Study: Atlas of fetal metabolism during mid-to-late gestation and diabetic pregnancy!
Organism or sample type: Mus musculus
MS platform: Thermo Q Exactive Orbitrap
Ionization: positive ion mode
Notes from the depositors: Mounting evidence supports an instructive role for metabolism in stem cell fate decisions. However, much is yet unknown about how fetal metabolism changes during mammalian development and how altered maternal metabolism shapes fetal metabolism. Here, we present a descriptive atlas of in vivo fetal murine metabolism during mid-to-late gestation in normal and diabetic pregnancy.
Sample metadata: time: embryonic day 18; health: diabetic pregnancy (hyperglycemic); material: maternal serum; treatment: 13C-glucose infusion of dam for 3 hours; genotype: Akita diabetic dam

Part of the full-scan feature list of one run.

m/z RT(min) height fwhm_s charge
201.061 5.37 4.9e4 18 -
527.051 5.37 4.7e4 27 -
104.043 5.37 3.7e4 27 -
430.067 5.37 3.4e4 21 -
260.069 5.37 3.2e4 18 -
244.117 5.37 3.1e4 40 -
274.139 5.37 2.9e4 21 -
134.101 5.37 2.9e4 24 -
392.172 5.37 2.7e4 30 -
101.071 5.37 2.6e4 71 -
220.117 5.37 2.6e4 18 -
397.189 5.37 2.6e4 12 -
275.122 5.37 2.5e4 24 -
217.081 5.37 2.3e4 36 -
263.123 5.37 2.2e4 24 -
434.120 5.42 3.1e5 37 -
518.174 5.42 8.9e4 15 -
146.027 5.42 8.7e4 120 -
130.061 5.42 8.2e4 27 -
170.067 5.42 7.9e4 34 -
526.159 5.42 6.8e4 18 -
185.164 5.42 5.5e4 36 -
264.154 5.42 4.9e4 21 -
322.160 5.42 4.5e4 18 -
653.089 5.42 4.4e4 27 -
278.133 5.42 3.7e4 21 -
101.060 5.42 3.3e4 46 -
661.076 5.42 2.9e4 18 -
219.081 5.42 2.8e4 18 -
379.159 5.42 2.8e4 33 -
129.102 5.42 2.6e4 15 -
634.163 5.42 2.5e4 24 -
193.118 5.42 2.3e4 18 -
228.231 5.42 2.3e4 40 -
124.087 5.47 3.3e5 34 1
222.096 5.47 3.0e5 36 1
282.118 5.47 2.9e5 24 1
118.068 5.47 2.0e5 18 -
356.216 5.47 1.9e5 25 1
158.044 5.47 1.8e5 25 -
396.107 5.47 1.5e5 18 -
198.123 5.47 1.1e5 34 -
171.089 5.47 9.3e4 37 -
259.052 5.47 6.6e4 27 -
186.075 5.47 6.0e4 40 -
529.217 5.47 6.0e4 18 -
217.154 5.47 6.0e4 43 -
182.102 5.47 5.1e4 27 -
188.102 5.47 4.7e4 80 -
500.294 5.47 4.1e4 22 -
104.082 5.47 3.9e4 40 -
282.153 5.47 3.7e4 18 -
104.059 5.47 3.6e4 34 -
373.135 5.47 3.3e4 15 -
104.099 5.47 2.9e4 27 -
368.216 5.47 2.8e4 15 -
192.086 5.47 2.7e4 30 -
834.595 5.47 2.7e4 28 -
72.074 5.47 2.4e4 28 -
260.123 5.47 2.3e4 15 -
266.073 5.47 2.2e4 28 -
204.086 5.52 2.4e5 30 -
341.172 5.52 2.4e5 22 1
164.073 5.52 2.0e5 25 -
118.051 5.52 1.8e5 21 -
339.175 5.52 1.6e5 25 1
422.103 5.52 1.4e5 21 -
445.059 5.52 1.3e5 40 -
304.149 5.52 1.2e5 22 1
278.122 5.52 1.1e5 24 -
212.083 5.52 9.4e4 99 -
170.116 5.52 9.2e4 25 -
147.047 5.52 7.3e4 28 -
351.174 5.52 7.1e4 22 -
170.150 5.52 6.6e4 31 -
170.084 5.52 5.1e4 18 -
500.080 5.52 4.8e4 18 -
399.356 5.52 4.4e4 18 -
249.107 5.52 4.3e4 12 -
119.093 5.52 3.6e4 18 -
552.155 5.52 3.4e4 12 -
656.145 5.52 3.2e4 27 -
177.086 5.52 3.2e4 15 -
212.052 5.52 3.0e4 15 -
667.085 5.52 2.7e4 27 -
145.097 5.52 2.4e4 28 -
174.075 5.52 2.3e4 25 -
118.083 5.57 3.7e5 25 -
616.174 5.57 2.2e5 93 1
212.127 5.57 1.2e5 22 -
272.088 5.57 1.1e5 18 -
84.081 5.57 8.4e4 31 -
130.102 5.57 8.0e4 22 -
245.076 5.57 7.8e4 31 -
352.169 5.57 7.7e4 18 -
212.105 5.57 7.7e4 40 -
327.006 5.57 7.5e4 52 -
391.169 5.57 7.4e4 36 -
212.086 5.57 6.8e4 25 -
130.125 5.57 6.0e4 22 -
130.159 5.57 4.8e4 49 -
172.036 5.57 4.4e4 28 -
130.081 5.57 4.3e4 12 -
923.461 5.57 3.7e4 34 -
216.122 5.57 3.6e4 34 -
404.983 5.57 3.3e4 40 -
289.138 5.57 3.3e4 37 -
284.088 5.57 3.1e4 12 -
131.083 5.57 2.9e4 15 -
467.101 5.57 2.9e4 15 -
203.102 5.57 2.7e4 21 -
72.097 5.57 2.5e4 12 -
201.019 5.57 2.1e4 18 -
467.041 5.57 2.1e4 22 -
240.108 5.62 1.8e5 25 -
733.252 5.62 1.6e5 25 1
267.057 5.62 1.5e5 31 -
194.102 5.62 1.3e5 49 -
155.010 5.62 9.3e4 28 -
187.107 5.62 6.4e4 28 -
130.047 5.62 5.8e4 22 -
235.092 5.62 4.3e4 25 -
168.065 5.62 4.0e4 52 -
162.021 5.62 4.0e4 87 -
257.073 5.62 3.1e4 15 -
334.184 5.62 2.4e4 15 -
109.076 5.62 2.0e4 25 -
118.099 5.67 2.4e5 31 -
166.072 5.67 1.4e5 28 -
130.069 5.67 6.3e4 28 -
245.015 5.67 5.8e4 52 -
197.053 5.67 5.1e4 34 -
212.073 5.67 3.7e4 28 -
212.108 5.67 3.3e4 25 -
167.091 5.67 3.2e4 28 -
195.087 5.67 3.0e4 52 -
224.112 5.73 3.8e5 72 1
117.068 5.73 3.5e5 12 -
160.096 5.73 3.0e5 50 1
173.091 5.73 1.9e5 41 -
337.159 5.73 1.3e5 25 1
290.133 5.73 1.2e5 15 -
245.148 5.73 8.7e4 22 -
270.072 5.73 7.1e4 15 -
320.159 5.73 6.1e4 15 -
359.154 5.73 4.8e4 16 -
482.153 5.73 4.8e4 28 -
128.053 5.73 2.8e4 22 -
189.113 5.73 2.2e4 22 -
116.078 5.78 2.6e5 25 1
116.065 5.78 2.4e5 19 -
230.132 5.78 9.3e4 38 -
696.387 5.78 5.6e4 60 -
394.091 5.78 4.1e4 12 -
403.181 5.78 3.8e4 22 -
350.153 5.78 3.6e4 47 -
245.123 5.78 3.3e4 19 -
923.237 5.78 3.2e4 28 3
179.063 5.78 3.2e4 53 -
215.138 5.78 2.9e4 43 -
113.035 5.78 2.8e4 16 -
176.992 5.78 2.1e4 22 -
116.077 5.83 3.4e5 19 1
116.088 5.83 3.4e5 12 -
116.053 5.83 2.8e5 22 -
354.201 5.83 1.1e5 38 -
968.914 5.83 1.0e5 22 -
276.125 5.83 6.0e4 28 -
381.178 5.83 4.7e4 22 -
160.034 5.83 2.8e4 16 -
302.158 5.83 2.8e4 18 -
111.055 5.83 2.6e4 40 -
434.332 5.83 2.4e4 22 -
250.139 5.88 3.5e5 25 1
731.236 5.88 1.2e5 25 1
382.124 5.88 9.5e4 22 -
219.133 5.88 8.9e4 38 -
262.138 5.88 8.2e4 22 -
286.175 5.88 7.9e4 44 -
182.071 5.88 5.7e4 22 -
748.227 5.88 5.6e4 35 -
246.094 5.88 4.9e4 28 -
227.138 5.88 3.6e4 31 -
174.148 5.88 2.7e4 25 -
190.049 5.88 2.3e4 25 -
124.097 5.88 2.3e4 22 -
116.087 5.93 3.7e5 22 -
133.043 5.93 1.7e5 25 -
968.251 5.93 1.6e5 32 -
250.050 5.93 1.5e5 53 -
117.059 5.93 1.3e5 25 -
133.101 5.93 1.3e5 25 -
211.104 5.93 1.2e5 25 -
133.066 5.93 9.5e4 32 -
297.143 5.93 8.5e4 25 -
133.079 5.93 7.7e4 41 -
871.724 5.93 6.9e4 41 -
309.146 5.93 5.5e4 32 -
873.727 5.93 5.2e4 47 -
115.036 5.93 5.1e4 22 -
133.081 5.93 3.7e4 19 -
115.083 5.93 3.6e4 22 -
290.159 5.93 3.6e4 31 -
90.092 5.93 3.5e4 25 -
227.122 5.93 3.4e4 28 -
498.279 5.93 3.3e4 22 -
237.195 5.93 2.7e4 103 -
184.060 5.93 2.5e4 25 -
189.094 5.93 2.3e4 25 -
133.019 5.99 1.6e5 32 -
123.044 5.99 1.5e5 29 -
182.015 5.99 1.4e5 19 -
182.052 5.99 1.3e5 32 -
117.040 5.99 1.1e5 31 -
133.055 5.99 9.9e4 32 -
182.145 5.99 8.3e4 38 -
363.153 5.99 7.3e4 22 -
115.017 5.99 5.7e4 25 -
873.827 5.99 5.7e4 47 -
871.827 5.99 4.8e4 19 -
217.117 5.99 4.1e4 25 -
133.039 5.99 3.7e4 22 -
255.133 5.99 3.1e4 22 -
225.086 5.99 3.1e4 25 -
137.059 5.99 2.7e4 13 -
329.004 5.99 2.6e4 31 -
970.809 6.04 3.6e5 22 -
970.697 6.04 3.5e5 47 1
162.166 6.04 2.8e5 13 -
279.100 6.04 2.0e5 25 1
400.145 6.04 2.0e5 25 1
147.044 6.04 1.9e5 29 -
971.031 6.04 1.5e5 41 -
119.049 6.04 1.3e5 29 -
265.113 6.04 9.9e4 25 -
872.024 6.04 7.5e4 38 -
190.143 6.04 5.8e4 28 -
968.139 6.04 5.1e4 44 3
183.077 6.04 5.1e4 29 -
235.080 6.04 5.0e4 77 -
797.246 6.04 4.9e4 29 1
974.370 6.04 4.1e4 29 -
118.122 6.04 4.1e4 32 -
162.056 6.10 3.7e5 13 -
314.133 6.10 2.9e5 25 1
133.077 6.10 1.7e5 28 -
160.078 6.10 1.7e5 25 -
182.107 6.10 1.6e5 25 -
204.062 6.10 1.5e5 32 -
393.167 6.10 1.4e5 38 1
160.125 6.10 1.4e5 19 -
968.363 6.10 1.3e5 41 3
254.122 6.10 1.0e5 29 -
226.044 6.10 9.9e4 29 -
162.082 6.10 9.4e4 16 -
134.057 6.10 9.3e4 32 -
117.077 6.10 7.8e4 31 -
182.088 6.10 7.3e4 22 -
171.016 6.10 6.4e4 32 -
157.097 6.10 4.7e4 66 -
220.036 6.10 4.7e4 22 -
160.104 6.10 4.5e4 32 -
180.068 6.10 4.2e4 25 -
100.076 6.10 3.9e4 123 -
177.024 6.10 2.3e4 22 -
106.086 6.10 2.3e4 35 -
161.092 6.15 3.8e5 32 -
333.167 6.15 2.9e5 32 -
163.109 6.15 2.4e5 28 -
160.140 6.15 1.6e5 25 -
206.044 6.15 1.2e5 48 -
160.138 6.15 1.2e5 25 -
236.123 6.15 1.2e5 41 -
970.029 6.15 1.1e5 38 -
162.096 6.15 1.0e5 28 -
133.021 6.15 9.7e4 35 -
875.130 6.15 9.0e4 41 -
133.065 6.15 8.7e4 22 -
182.090 6.15 7.9e4 38 -
871.924 6.15 6.2e4 29 -
160.160 6.15 5.8e4 29 -
323.037 6.15 5.6e4 22 -
160.117 6.15 4.4e4 25 -
182.047 6.15 3.9e4 16 -
406.155 6.15 3.8e4 22 -
153.075 6.15 3.7e4 32 -
872.127 6.15 3.4e4 32 -
288.143 6.15 3.2e4 13 -
366.129 6.15 2.5e4 22 -
970.253 6.20 3.6e5 44 3
970.142 6.20 2.2e5 44 1
365.172 6.20 2.0e5 22 -
307.063 6.20 1.7e5 29 -
876.333 6.20 1.5e5 22 -
466.155 6.20 1.4e5 22 -
344.132 6.20 1.2e5 32 -
182.017 6.20 1.0e5 29 -
972.259 6.20 9.9e4 19 -
161.130 6.20 9.5e4 25 -
348.175 6.20 9.5e4 25 -
175.057 6.20 9.2e4 35 -
971.364 6.20 7.3e4 29 -
873.427 6.20 6.3e4 44 -
873.628 6.20 6.3e4 32 2
973.480 6.20 5.4e4 25 -
696.052 6.20 4.6e4 53 -
122.045 6.20 4.5e4 28 -
102.091 6.20 4.3e4 50 -
184.088 6.20 4.0e4 25 -
969.917 6.20 3.6e4 35 -
107.830 6.20 2.4e4 32 -
169.122 6.20 2.3e4 22 -
285.082 6.25 3.6e5 28 1
153.040 6.25 1.8e5 32 -
188.034 6.25 1.4e5 19 -
876.133 6.25 1.1e5 22 2
162.123 6.25 1.0e5 25 -
162.125 6.25 9.2e4 32 -
213.063 6.25 9.1e4 22 -
972.590 6.25 7.3e4 22 -
969.142 6.25 7.1e4 38 -
202.081 6.25 6.4e4 29 -
874.829 6.25 6.2e4 25 2
972.034 6.25 6.2e4 38 3
971.478 6.25 6.1e4 41 -
160.142 6.25 5.9e4 29 -
440.204 6.25 4.7e4 48 -
160.144 6.25 4.3e4 22 -
696.721 6.25 3.9e4 47 -
232.117 6.25 3.2e4 25 -
236.072 6.25 3.1e4 44 -
116.143 6.25 2.7e4 63 -
192.159 6.25 2.3e4 54 -
160.110 6.31 2.6e5 29 -
144.101 6.31 2.5e5 25 -
162.121 6.31 1.4e5 28 -
876.233 6.31 1.2e5 37 2
332.144 6.31 8.6e4 25 -
182.056 6.31 8.5e4 29 -
873.328 6.31 7.0e4 25 -
366.114 6.31 5.0e4 13 -
260.123 6.31 3.7e4 34 -
149.026 6.31 3.4e4 19 -
314.083 6.31 3.0e4 19 -
247.128 6.36 2.9e5 29 1
385.127 6.36 1.7e5 25 -
968.583 6.36 1.5e5 50 -
971.922 6.36 9.0e4 57 1
329.094 6.36 8.4e4 16 -
260.073 6.36 8.2e4 29 -
972.478 6.36 8.1e4 38 -
874.730 6.36 6.9e4 13 2
973.813 6.36 5.9e4 25 -
386.194 6.36 5.9e4 22 -
873.929 6.36 5.4e4 19 -
150.076 6.36 4.8e4 40 -
176.104 6.36 4.7e4 22 -
874.635 6.36 4.0e4 25 -
378.138 6.36 3.1e4 16 -
162.138 6.41 1.8e5 25 -
162.098 6.41 1.3e5 22 -
276.143 6.41 1.2e5 22 -
162.128 6.41 9.9e4 28 -
971.811 6.41 8.1e4 13 -
874.932 6.41 7.5e4 25 2
874.533 6.41 7.4e4 32 2
876.835 6.41 7.4e4 38 2
175.082 6.41 7.3e4 16 -
274.110 6.41 7.2e4 31 -
973.703 6.41 6.5e4 36 -
873.527 6.41 6.4e4 47 -
256.081 6.41 6.4e4 41 -
276.195 6.41 6.0e4 102 -
192.122 6.41 6.0e4 32 -
160.120 6.41 5.6e4 22 -
402.104 6.41 5.6e4 28 -
129.066 6.41 5.0e4 28 -
286.118 6.41 4.0e4 16 -
160.148 6.41 3.7e4 22 -
163.091 6.41 3.5e4 29 -
154.044 6.41 3.4e4 93 -
281.163 6.41 3.2e4 25 -
162.140 6.46 1.3e5 16 -
147.022 6.46 7.0e4 37 -
875.631 6.46 5.2e4 32 -
228.195 6.46 2.5e4 22 -
163.053 6.52 2.8e5 67 -
337.062 6.52 1.0e5 16 -
230.101 6.52 8.8e4 28 -
262.128 6.52 6.6e4 22 -
315.157 6.57 1.7e5 25 -
328.104 6.57 9.4e4 27 -
419.136 6.57 8.1e4 25 -
285.012 6.57 5.9e4 13 -
277.088 6.57 4.9e4 35 -
261.143 6.57 4.5e4 12 -
250.073 6.57 4.3e4 25 -
112.076 6.57 4.3e4 29 -
190.118 6.57 3.9e4 25 -
215.138 6.57 3.7e4 34 -
